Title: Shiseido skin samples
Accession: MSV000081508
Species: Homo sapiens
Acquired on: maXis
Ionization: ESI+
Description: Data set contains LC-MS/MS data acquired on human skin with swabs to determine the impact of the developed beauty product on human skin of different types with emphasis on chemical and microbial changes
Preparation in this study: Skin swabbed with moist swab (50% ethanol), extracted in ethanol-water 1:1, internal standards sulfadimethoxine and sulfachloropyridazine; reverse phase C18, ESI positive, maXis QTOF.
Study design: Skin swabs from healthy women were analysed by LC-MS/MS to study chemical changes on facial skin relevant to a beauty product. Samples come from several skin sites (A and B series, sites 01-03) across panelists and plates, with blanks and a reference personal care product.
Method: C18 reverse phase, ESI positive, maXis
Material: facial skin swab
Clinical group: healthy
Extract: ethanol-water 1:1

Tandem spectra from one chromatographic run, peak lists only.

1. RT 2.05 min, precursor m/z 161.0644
161.0646 100
139.0517 14
148.0573 4
126.0421 2
117.0377 2
145.0176 2
143.9972 1
104.0309 1
100.9923 1
137.0132 1
152.0575 1

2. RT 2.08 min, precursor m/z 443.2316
161.0645 100
302.1486 46

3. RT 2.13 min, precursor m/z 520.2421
321.1216 100
322.1226 16
277.0947 13
251.0777 8
233.0679 7
520.2419 7

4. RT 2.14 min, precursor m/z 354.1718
213.0876 100
182.0708 11
160.0547 10
283.1788 8
277.0948 7
214.0883 7
239.0077 5
123.0812 5
321.1201 4

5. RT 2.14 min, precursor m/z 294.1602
153.0777 100
283.1685 68
133.0867 57
157.1075 57
234.1855 55
232.9246 53
284.1768 52
262.1781 49
289.8661 46
208.1057 43
177.0417 41
258.9619 40
239.1544 39
140.1112 38
233.0529 35
248.9380 34
194.9043 33
161.0635 32

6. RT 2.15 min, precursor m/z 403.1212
307.1329 100
387.2250 71
193.0671 40
308.1385 31
388.2255 19
362.8671 17
345.2256 16
358.8336 16
364.9391 15
265.1077 14
263.1053 14
149.0478 12
174.0925 12
356.9622 12
101.0604 11
202.0931 11
199.0346 10
123.0817 10

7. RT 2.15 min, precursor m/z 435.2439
321.1217 100
343.1057 72
322.8735 36
403.1700 36
270.8402 34
198.0829 33
331.8859 31
159.0723 30
394.9941 30
264.0750 29
269.0510 29
390.8158 28
227.1033 28
397.1353 27
386.8849 27
427.3388 26
278.0961 24
294.1821 23

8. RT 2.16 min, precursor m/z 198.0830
198.0830 100
176.0698 16
154.0563 11
167.0645 2
193.0397 2
132.0456 2
141.0487 1
163.0272 1
145.0527 1
174.9855 1
145.0161 1
139.0533 1
181.0356 1

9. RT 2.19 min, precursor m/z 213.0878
213.0871 100
160.0573 32
182.0690 25
124.9743 15
167.0645 13
132.0421 10
207.1491 5
202.9519 5
182.9324 5
196.1286 5
125.0957 5
171.1176 4
162.0124 4
172.9673 4
201.9867 4
201.0377 4
158.9273 4
143.0019 4

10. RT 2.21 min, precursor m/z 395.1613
395.1633 100
351.1314 10
307.1059 7
263.0814 6
163.0267 3
393.1775 3
237.0703 2
347.0121 2
281.0901 2
233.0666 2
386.8919 2
310.9185 2
198.0832 1
352.1395 1
377.3242 1
393.0489 1
235.1009 1
248.1255 1

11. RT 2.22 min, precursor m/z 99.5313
90.5254 100
88.5147 26

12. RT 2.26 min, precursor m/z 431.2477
431.2493 100
101.0591 17
145.0856 13
395.1557 9
133.0875 9
163.0969 8
119.0691 7
251.1478 6
189.1105 6
263.1478 6
219.1205 5
175.0970 4
325.1848 3
289.1019 3
192.0584 3
313.2125 3
269.1548 3
387.2206 3

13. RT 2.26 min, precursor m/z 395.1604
395.1607 100
235.1012 10
219.0566 8
351.1290 7
393.1838 6
393.1641 6
375.8980 5
289.0989 5
237.0643 4
204.0793 4
225.0141 4
337.1133 4
264.0800 4
329.0709 4
219.0866 4
307.1089 4
392.9061 4
303.8636 3

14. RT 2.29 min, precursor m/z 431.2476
431.2481 100
133.0850 13
207.1226 12
101.0594 11
281.1581 7
189.1176 6
225.1382 6
219.1241 5
145.0853 5
307.1740 4
325.1850 4
119.0704 4
369.2101 3
99.0453 3
270.1636 3
163.0966 3
157.0876 3
245.1327 3

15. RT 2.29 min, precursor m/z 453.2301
453.2297 100
365.1448 16
277.0970 3
367.1577 2
295.1161 2
337.1512 2
205.0584 2
234.0959 1
366.1537 1
414.9575 1
233.0748 1
395.1678 1
366.1068 1
193.0763 1
380.8311 1
396.2402 1
130.1613 1
295.1682 1

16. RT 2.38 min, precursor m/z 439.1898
439.1926 100
263.0782 11
395.1573 7
437.1856 7
351.1270 6
189.0475 5
306.0744 5
360.2078 5
314.8549 4
360.3763 4
333.1342 4
432.9124 4
336.9137 4
232.9367 4
233.0710 4
289.1026 3
398.6838 3
333.1784 3

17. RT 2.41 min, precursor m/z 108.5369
98.5090 100
79.0167 66
79.7592 34
100.2838 19

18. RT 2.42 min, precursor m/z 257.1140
257.1147 100
182.0700 18
204.0832 16
189.0772 6
160.0561 6
167.0640 5
219.0558 3
235.0983 2
226.0972 2
239.1499 2
154.0585 1
213.0886 1
157.0169 1
176.0700 1
183.0709 1
211.0901 1
249.0674 1
237.0569 1

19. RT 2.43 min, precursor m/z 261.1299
261.1299 100
237.0696 15
248.9429 12
245.1041 12
198.0683 11
207.0563 9
165.0297 9
179.9674 8
175.9279 8
197.0984 8
243.1149 8
227.0132 7
219.0533 7
147.0597 7
236.9553 7
250.9756 5
243.2926 2

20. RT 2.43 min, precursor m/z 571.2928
205.0908 100
571.2939 17
390.1982 11
183.0765 6

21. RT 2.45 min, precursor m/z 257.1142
257.1129 100
182.0710 29
204.0036 15
160.0515 14
189.0744 12
202.1052 12
205.0892 10
211.0878 10
198.0816 10
201.0440 9
131.0276 8
159.0186 8
181.9723 7
234.9520 2

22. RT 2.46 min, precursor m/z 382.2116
197.1009 100
198.1024 31
261.1131 6
217.0936 5

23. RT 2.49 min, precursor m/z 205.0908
205.0905 100
183.0767 21
161.0639 5
139.0525 4
174.0700 2
152.0568 2
187.0284 2
124.9360 1
116.9314 1
189.0419 1

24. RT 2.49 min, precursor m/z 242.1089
242.1091 100
220.0957 12
198.0826 4
167.0664 4
189.0777 3
219.0505 3
154.0566 3
176.0708 2
207.0515 2
189.0412 1
175.0290 1
139.0518 1
177.0738 1
237.0647 1
201.0422 1
211.0894 1
152.0567 1
221.0986 1

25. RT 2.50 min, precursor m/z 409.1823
409.1846 100
407.1914 22
205.9158 12
392.0969 9
123.1163 7
398.8816 6
362.3656 6
333.0809 6
401.8219 6
175.1185 6
361.8901 5
101.0667 5
219.0493 5
365.1469 5
279.0563 5
196.9186 5
250.1810 5
407.2513 5

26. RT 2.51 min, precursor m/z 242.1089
242.1089 100
220.0984 16
167.0663 9
198.0823 5
174.0690 5
189.0782 4
152.0590 4
154.0536 3
161.0656 3
219.0558 3
189.0448 2
193.0354 2
233.0722 2
176.0697 2
207.0545 2
221.0989 2
163.0256 1
158.0565 1

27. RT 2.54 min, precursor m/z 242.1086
242.1102 100
167.0647 27
220.0951 10
139.0500 5
145.0521 5
230.9308 3
154.0553 3
207.0516 2
152.0583 2
161.0694 2
190.0769 2
191.0730 1
214.9196 1
221.1333 1
130.0479 1
117.0445 1
85.0655 1
232.0673 1

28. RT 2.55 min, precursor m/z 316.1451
316.1462 100
241.1012 15
204.0846 13
219.0567 9
219.0891 8
248.1098 8
226.0927 7
213.0921 7
182.0720 6
167.0652 6
160.0572 5
188.0633 5
294.1317 5
263.1257 5
155.0554 4
160.0985 4
195.0827 4
251.9031 4

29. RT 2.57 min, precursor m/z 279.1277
279.1276 100
182.0696 46
167.0627 42
193.0645 28
247.7267 27
263.1042 27
175.0513 25
189.0838 23
257.9772 18
145.0481 17
212.9200 16
138.0447 16
246.0787 15
226.0902 14
204.0806 14
203.1141 14
260.9185 14
205.0884 14

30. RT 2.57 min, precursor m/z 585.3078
585.3094 100
453.1987 15
537.1475 5
375.6821 4
375.1809 4
376.1779 4
277.0889 3
227.0987 3
189.0384 2
338.6535 2
338.1627 2
183.0804 2
454.2189 2
469.1871 2
379.7271 2
303.1036 2
205.0617 2
481.2247 2

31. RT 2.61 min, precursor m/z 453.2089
453.2096 100
451.2142 7
86.0964 1
393.2180 1
303.1404 1
318.1201 1
440.7454 1
438.2497 1
326.1370 1
379.8388 1
174.0825 1
185.0009 1
395.6721 1
450.8896 1
324.2068 1
396.8289 1
250.1035 1
322.1476 1

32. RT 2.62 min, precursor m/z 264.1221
264.1216 100
167.0658 10
242.1102 9
237.0609 6
189.0755 5
219.0555 5
196.0891 4
174.0763 3
176.0676 3
233.0682 3
198.0797 3
183.0826 3
211.0955 2
220.0927 2
164.9324 2
145.0482 2
221.1253 2
233.1033 2

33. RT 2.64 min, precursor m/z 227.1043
227.1044 100
205.0900 37
184.9812 18
189.0360 15
200.9468 14
161.0668 13
184.9619 13
183.0826 10
191.9293 10
208.9544 10
186.9292 10
156.0344 10
207.0571 9
187.0229 9
191.0553 9
193.0881 8
204.9454 8

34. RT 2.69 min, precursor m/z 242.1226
193.0657 100
219.0802 74
166.0858 43
144.0669 28
191.0743 19
173.0639 18
149.0399 18
89.0587 18
188.0969 18
185.0845 16
165.0569 16
192.0791 16
175.0608 14
219.1111 14
85.0148 14
217.0994 13
198.1060 12
197.1053 11

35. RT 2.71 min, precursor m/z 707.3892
249.1173 100
704.3801 10
227.1027 7
250.1177 5
705.3832 4

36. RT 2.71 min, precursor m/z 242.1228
133.0868 100
176.0885 79
242.1266 72
144.0695 54
217.0896 54
219.0808 46
193.0688 38
132.0612 29
185.9017 28
230.9350 28
105.0133 25
188.9134 25
180.0754 23
181.0371 21
191.0837 21
196.0171 21
141.0664 21
131.0299 20

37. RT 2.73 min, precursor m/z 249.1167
249.1169 100
227.1036 16
161.0677 8
233.0722 8
183.0805 7
205.0870 4
240.0879 3
176.0640 3
129.0041 3
174.0728 3
227.9914 3
199.0767 3
234.0780 3
239.9339 3
204.0749 3
175.0472 2
201.0919 2
239.0408 2

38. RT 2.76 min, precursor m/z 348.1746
348.1743 100
346.1705 16
202.1057 7
327.1220 5
157.0799 4
174.0103 3
346.6667 3
243.1637 3
311.3755 3
146.0510 3
326.3925 3
123.1271 3
143.0927 3
332.1423 3
268.0865 3
328.8798 3
338.1664 3
309.1022 2

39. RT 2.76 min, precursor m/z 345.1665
345.1664 100
207.0545 6
323.1504 6
226.0980 4
277.1299 4
189.0444 3
167.0625 3
270.1261 3
308.1432 3
337.1778 3
191.0561 3
289.0902 3
233.1072 3
145.0585 2
123.0822 2
177.1200 2
312.1045 2
328.2050 2

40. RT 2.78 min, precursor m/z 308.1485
308.1474 100
286.1347 26
274.1415 10
211.0898 8
263.0812 8
145.0151 7
207.0515 6
279.1025 5
283.1234 5
259.9319 5
152.0565 4
181.0349 4
189.0467 4
306.0650 4
278.9474 4
306.1556 4
251.0897 4
245.0743 3

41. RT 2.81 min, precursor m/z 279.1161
279.1161 100
237.0594 43
212.9178 28
251.0810 27
248.9429 25
233.0656 24
184.9464 20
154.0699 20
233.8945 19
189.0466 18
138.0318 15
233.0907 15
249.9407 14
240.9282 13
215.8824 12
167.0197 12
216.9421 12
259.0542 12

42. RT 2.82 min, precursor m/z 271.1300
271.1310 100
234.9507 16
252.9605 11
249.1172 10
227.0988 8
158.1170 8
252.1255 7
112.0397 6
189.0403 5
251.0798 4
185.9031 4
233.0729 4
269.1276 4
254.9625 4
249.2298 4
198.0966 4
205.9017 3
212.9182 3

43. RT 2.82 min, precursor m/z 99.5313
90.5268 100
81.5232 96
86.0160 22
88.0240 14
76.2405 11

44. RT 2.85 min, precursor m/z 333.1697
333.1682 100
331.1623 10
331.2110 8
295.9216 7
327.1198 5
309.6632 4
148.0911 4
317.1546 4
132.0583 4
149.0265 4
134.0883 3
246.1272 3
239.9081 3
203.9135 3
310.0919 3
240.1327 3
265.0822 3
115.0735 3

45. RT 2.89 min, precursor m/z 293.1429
293.1433 100
271.1296 15
277.0961 6
157.0830 5
233.0698 4
249.1182 3
189.0432 3
161.0668 3
183.0773 3
227.1056 2
207.0568 2
218.0987 2
251.0850 2
240.1106 2
205.0937 2
174.0719 1
262.1292 1
234.0709 1

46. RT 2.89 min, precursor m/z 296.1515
296.1513 100
294.1443 12
89.0601 6
286.1435 6
272.1322 5
294.2025 3
273.0453 2
202.1076 2
145.0897 2
181.0494 2
161.0624 2
255.0399 2
237.0257 2
193.0691 2
105.0127 2
234.0867 2
277.0080 2
277.0943 1

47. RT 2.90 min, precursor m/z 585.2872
585.2888 100
583.2966 61
525.2878 15
360.3879 5
395.9555 5
582.9732 4
525.4426 4
409.0648 3
552.3238 3
488.8189 3
495.7947 3
526.2867 3
501.4112 3
550.6176 3
273.0386 3
322.3984 3
542.2407 3
391.1293 3

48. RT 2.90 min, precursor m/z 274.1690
177.1135 100
133.0860 75
270.0991 37
239.9338 35
241.0862 34
243.9444 34
220.9764 34
244.0138 34
91.0748 33
218.9366 33
211.1013 32
261.0999 31
198.9297 29
233.1020 29
209.9831 28
236.9496 28
255.0422 27
221.1331 25

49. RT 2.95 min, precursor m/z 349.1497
326.1466 100
277.0955 16
251.0809 14
233.0701 14
207.0548 8
327.1482 6
321.1238 5
189.0409 5

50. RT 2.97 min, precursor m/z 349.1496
326.1471 100
326.6515 41
277.0965 25
251.0809 20
207.0548 18
327.1473 17
233.0703 12
273.0559 10
321.1165 8
347.1291 7
274.9803 6
308.9084 6
181.0403 6
261.0497 5
312.9316 5
333.0288 5
322.1396 5
201.0421 5

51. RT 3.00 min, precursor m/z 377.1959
375.1964 100
338.0652 97
356.1523 95
341.6889 92
352.6678 92
145.0858 86
107.0693 85
337.8794 80
312.8725 77
334.9456 76
141.1024 76
268.0685 76
247.1471 75
294.8682 74
111.0567 73
354.9250 73
339.2054 72
290.9590 69

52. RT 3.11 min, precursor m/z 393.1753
370.1749 100
391.2591 74
370.6779 66
391.2250 50
233.0717 33
277.0936 32
251.0807 17
208.0597 12
207.0581 12
359.6819 10
373.8827 8
354.8856 8
327.0293 7
346.8449 7
348.1555 7
371.1769 7
219.1220 6
251.1728 6

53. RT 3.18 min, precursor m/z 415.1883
392.1863 100
393.1909 38
207.0538 34
368.8753 31
89.0627 28
277.0918 27
233.0650 26
396.2247 26
397.2117 23
251.0863 21
232.1447 19
392.6891 19
233.0838 17
268.2323 16
351.3744 16
150.0564 16
272.8858 16
378.8691 16

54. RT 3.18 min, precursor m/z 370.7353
320.8935 100
133.0908 75
298.8790 72
208.1205 63
89.0826 59
292.9193 56
103.0430 51
87.0462 50
351.1577 49
102.0846 47
175.0952 45
351.8747 43
349.3918 39
332.8611 38
93.0685 38
89.0565 38
251.1631 37
339.8808 36

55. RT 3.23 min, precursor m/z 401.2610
133.0851 100
303.1156 98
381.1976 89
189.0452 85
251.0804 74
233.0671 73
284.1397 69
395.2285 57
381.6952 51
321.1355 49
276.1622 46
392.7530 46
328.1691 45
359.1797 44
177.1138 44
89.0591 44
359.6750 44
395.7411 44

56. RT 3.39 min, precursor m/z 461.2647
133.1220 100
89.0832 52
144.1215 24
177.1513 19
446.2429 17
304.2323 14
199.1741 13
327.2754 12
415.3596 12
413.6802 12
328.2895 11
399.3130 11
166.1325 11
351.1394 11
159.1417 10
305.2321 10
307.2869 9
459.4241 9

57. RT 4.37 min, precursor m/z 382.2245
382.2256 100
103.0750 11
117.0898 8
133.0863 7
380.2224 6
379.7217 5
147.1024 3
180.1005 3
177.1102 3
300.8492 3
315.1760 3
359.1462 2
161.1203 2
173.1148 2
185.0890 2
129.0945 2
283.1769 2
131.1115 2

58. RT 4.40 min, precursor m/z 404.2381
404.2359 100
103.0763 24
117.0897 14
401.7274 12
402.2323 9
161.1152 5
147.1023 5
177.1147 4
203.1222 4
133.0867 3
231.1378 3
89.0586 3
191.1255 3
345.1956 2
263.1438 2
368.8857 2
402.7370 2
87.0466 2

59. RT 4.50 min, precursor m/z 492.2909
492.2899 100
489.2967 11
103.0768 10
489.7831 5
490.2928 5
147.1026 5
177.1096 4
133.0859 4
131.1071 3
239.1400 3
117.0909 3
253.1643 3
191.1241 3
219.1404 2
235.1581 2
202.1187 2
192.1267 2
205.1461 2

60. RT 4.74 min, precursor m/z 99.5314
97.0297 100
79.0177 62
82.0150 39
79.9662 11
